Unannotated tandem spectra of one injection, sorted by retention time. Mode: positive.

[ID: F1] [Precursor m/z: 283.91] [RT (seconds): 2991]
m/e,rel_int
266.9991,295
265.2147,1000
251.1188,917
239.0280,755
237.0047,552
225.0522,406
223.1546,291
197.0647,462
165.0692,495
140.9133,244
$$$$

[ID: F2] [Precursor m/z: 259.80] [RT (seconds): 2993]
m/e,rel_int
243.0134,191
242.1007,368
241.0936,711
227.1550,1000
212.9813,741
200.9748,234
199.2147,226
191.0565,762
181.0383,177
155.0000,235
$$$$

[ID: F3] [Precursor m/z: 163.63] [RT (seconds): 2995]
m/e,rel_int
145.9875,50
145.0100,333
135.0691,138
120.9858,1000
118.9887,49
107.0632,480
105.0360,300
88.9757,117
85.0375,137
62.9305,115
$$$$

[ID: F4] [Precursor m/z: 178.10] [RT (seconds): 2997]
m/e,rel_int
160.9798,226
160.0771,272
159.1131,254
150.1195,193
149.0117,1000
135.0443,225
132.8240,201
130.9986,210
121.0927,417
104.9277,267
$$$$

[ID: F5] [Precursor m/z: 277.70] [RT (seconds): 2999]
m/e,rel_int
259.1603,765
245.2203,1000
235.2338,199
233.1903,401
231.1303,485
219.0719,374
205.1930,190
203.0163,354
164.9556,203
163.0686,212
$$$$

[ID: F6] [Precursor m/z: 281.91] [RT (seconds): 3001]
m/e,rel_int
264.1691,132
263.1292,320
250.1763,252
249.0447,271
237.0939,1000
235.0649,140
223.2277,143
221.2138,100
213.0757,234
195.1125,670
$$$$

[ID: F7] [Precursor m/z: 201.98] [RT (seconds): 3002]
m/e,rel_int
184.1083,120
183.0145,262
175.0363,1000
169.0782,263
159.0450,960
157.0115,293
141.1830,221
132.9310,82
108.0227,110
62.9706,201
$$$$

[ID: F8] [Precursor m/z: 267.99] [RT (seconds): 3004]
m/e,rel_int
249.1262,132
235.0492,103
224.0708,165
223.0870,1000
209.1685,128
195.1059,255
182.0631,98
181.0835,888
179.0636,149
163.0182,227
$$$$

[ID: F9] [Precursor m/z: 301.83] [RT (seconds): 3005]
m/e,rel_int
284.1973,345
283.0428,526
269.1858,341
257.1681,345
255.0852,1000
245.1638,629
240.1590,312
232.9954,406
187.0895,264
175.0477,239
$$$$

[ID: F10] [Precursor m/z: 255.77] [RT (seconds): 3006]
m/e,rel_int
237.0555,499
223.0501,380
213.1960,144
211.1554,299
209.1582,183
195.1205,148
187.0906,1000
183.1795,135
164.9545,141
125.0964,131
$$$$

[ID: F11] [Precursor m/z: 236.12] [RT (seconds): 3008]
m/e,rel_int
218.1945,118
217.0906,161
203.1079,247
193.0688,112
192.0626,99
179.1360,96
177.1370,111
175.0697,134
162.9894,1000
159.1045,102
$$$$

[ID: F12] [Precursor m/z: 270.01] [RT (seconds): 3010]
m/e,rel_int
252.1272,335
251.0717,840
237.0839,866
225.0304,1000
211.1007,275
209.1960,736
201.0570,661
183.0364,299
181.0412,376
135.0091,746
$$$$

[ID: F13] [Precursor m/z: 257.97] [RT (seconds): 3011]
m/e,rel_int
240.1355,1000
239.0665,748
225.0942,910
213.0395,562
211.1559,560
197.1539,555
188.9684,266
153.0147,483
137.0334,373
125.0781,379
$$$$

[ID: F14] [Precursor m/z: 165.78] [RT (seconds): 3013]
m/e,rel_int
149.0703,336
148.0714,284
147.0331,469
132.9659,182
123.0506,88
122.0754,101
121.0063,289
119.9825,1000
80.9686,100
75.0709,104
$$$$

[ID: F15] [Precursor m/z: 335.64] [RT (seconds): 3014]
m/e,rel_int
318.1176,237
317.1289,1000
303.2785,726
289.1602,291
277.2169,568
275.1419,231
267.1877,474
247.2338,169
242.3052,172
237.2719,131
$$$$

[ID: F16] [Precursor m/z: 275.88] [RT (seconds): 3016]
m/e,rel_int
258.1809,152
257.2272,1000
243.1697,407
231.2376,325
229.1470,317
217.1953,449
207.0637,935
203.0818,349
162.9735,358
135.0703,284
$$$$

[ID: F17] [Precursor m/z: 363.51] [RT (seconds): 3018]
m/e,rel_int
346.1487,259
345.2493,584
331.2131,344
317.1172,269
305.2025,644
260.9617,308
252.2074,335
251.1516,1000
227.0189,255
138.9877,357
$$$$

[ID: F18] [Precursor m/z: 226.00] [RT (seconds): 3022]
m/e,rel_int
207.1547,891
198.9845,430
194.0650,218
193.1319,1000
183.1252,628
181.1982,917
179.1309,342
165.1734,636
158.9690,858
141.1426,239
$$$$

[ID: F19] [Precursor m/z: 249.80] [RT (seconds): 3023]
m/e,rel_int
232.1316,211
231.0475,884
217.2058,385
206.1597,163
205.0899,419
203.0030,828
191.0442,1000
189.0345,402
180.9365,219
161.1363,161
$$$$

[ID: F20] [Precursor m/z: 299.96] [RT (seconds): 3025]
m/e,rel_int
281.2740,271
271.0616,1000
267.1667,212
254.9336,516
253.1031,221
239.0608,196
230.9917,374
225.1024,239
213.0989,252
211.1478,646
$$$$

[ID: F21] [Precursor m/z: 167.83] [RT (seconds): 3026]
m/e,rel_int
151.0934,440
150.0196,408
148.9944,1000
139.1512,295
137.1470,284
136.0548,408
135.0462,750
121.0129,407
109.1185,506
69.0644,406
$$$$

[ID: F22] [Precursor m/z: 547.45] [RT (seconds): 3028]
m/e,rel_int
529.4147,1000
528.5942,769
515.4692,450
514.4731,227
504.4033,302
501.2321,271
489.4543,288
487.3461,731
479.1349,239
311.2297,258
$$$$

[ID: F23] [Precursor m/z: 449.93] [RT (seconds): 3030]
m/e,rel_int
448.4195,616
431.3775,546
430.7144,213
417.3237,585
403.0033,527
391.2917,352
389.3344,277
381.0606,563
337.1988,1000
307.3373,470
$$$$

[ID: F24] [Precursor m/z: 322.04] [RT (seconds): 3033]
m/e,rel_int
304.2061,278
303.1494,1000
289.2674,531
277.1573,379
275.0293,258
263.2356,657
261.1270,248
233.1270,223
223.1208,159
181.1779,359
$$$$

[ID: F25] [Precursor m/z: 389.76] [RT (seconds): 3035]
m/e,rel_int
371.3079,657
357.2531,462
345.1407,274
343.2474,416
331.2484,1000
329.2050,316
321.0154,190
313.2325,205
303.1531,148
299.1306,173
$$$$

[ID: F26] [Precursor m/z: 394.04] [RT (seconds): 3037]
m/e,rel_int
380.2816,368
377.2567,498
375.1467,1000
361.2624,706
349.1276,446
347.1694,360
335.3167,572
325.1763,398
281.2607,627
279.2713,373
$$$$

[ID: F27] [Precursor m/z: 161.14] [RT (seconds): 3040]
m/e,rel_int
144.0151,276
143.0487,711
133.1249,162
129.0785,399
117.1301,263
115.1002,238
101.0983,1000
92.9289,186
91.0380,322
60.0928,307
$$$$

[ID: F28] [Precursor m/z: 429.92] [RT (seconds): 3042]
m/e,rel_int
412.8845,358
412.2721,395
411.2216,582
397.1562,446
387.3560,888
385.3171,330
384.2099,375
383.0606,1000
361.0241,516
311.3092,914
$$$$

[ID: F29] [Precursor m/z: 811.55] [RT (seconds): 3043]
m/e,rel_int
764.8082,185
753.5333,198
752.4966,405
751.5156,1000
735.5815,203
677.5260,286
627.5255,308
557.5739,271
421.3671,414
413.4197,194
$$$$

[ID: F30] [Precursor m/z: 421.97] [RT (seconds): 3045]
m/e,rel_int
403.2075,244
389.2876,138
375.0211,179
352.9377,308
322.3130,123
321.2563,1000
284.9874,106
279.1223,108
221.0142,101
146.9657,221
$$$$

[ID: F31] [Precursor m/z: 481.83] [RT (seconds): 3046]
m/e,rel_int
464.4163,230
463.2943,852
449.3909,658
437.3968,172
435.1761,205
423.2981,1000
413.1611,654
406.3552,440
397.3737,477
365.3597,580
$$$$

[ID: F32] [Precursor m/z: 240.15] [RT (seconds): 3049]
m/e,rel_int
222.1345,59
221.0818,202
208.1415,75
207.0217,222
196.1292,83
194.9931,1000
167.1271,189
153.0308,501
151.1057,69
134.9414,143
$$$$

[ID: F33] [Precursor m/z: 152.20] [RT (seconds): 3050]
m/e,rel_int
137.0818,220
135.1444,1000
133.9961,582
133.1022,395
123.1659,252
120.9841,194
111.0911,828
109.9948,242
109.0619,808
56.9935,239
$$$$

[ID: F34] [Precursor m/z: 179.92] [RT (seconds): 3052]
m/e,rel_int
163.1463,548
162.1223,504
161.0733,1000
151.1493,176
147.1003,183
138.0101,171
137.1291,541
135.0330,383
133.0055,191
123.1547,264
$$$$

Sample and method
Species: Mus musculus
Mass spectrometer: LTQ FT
Time: embryonic day 12.5
Material: abdomen tissue section
Project: mouse embryo tissue section nanoDESI data dependent collection
Accession: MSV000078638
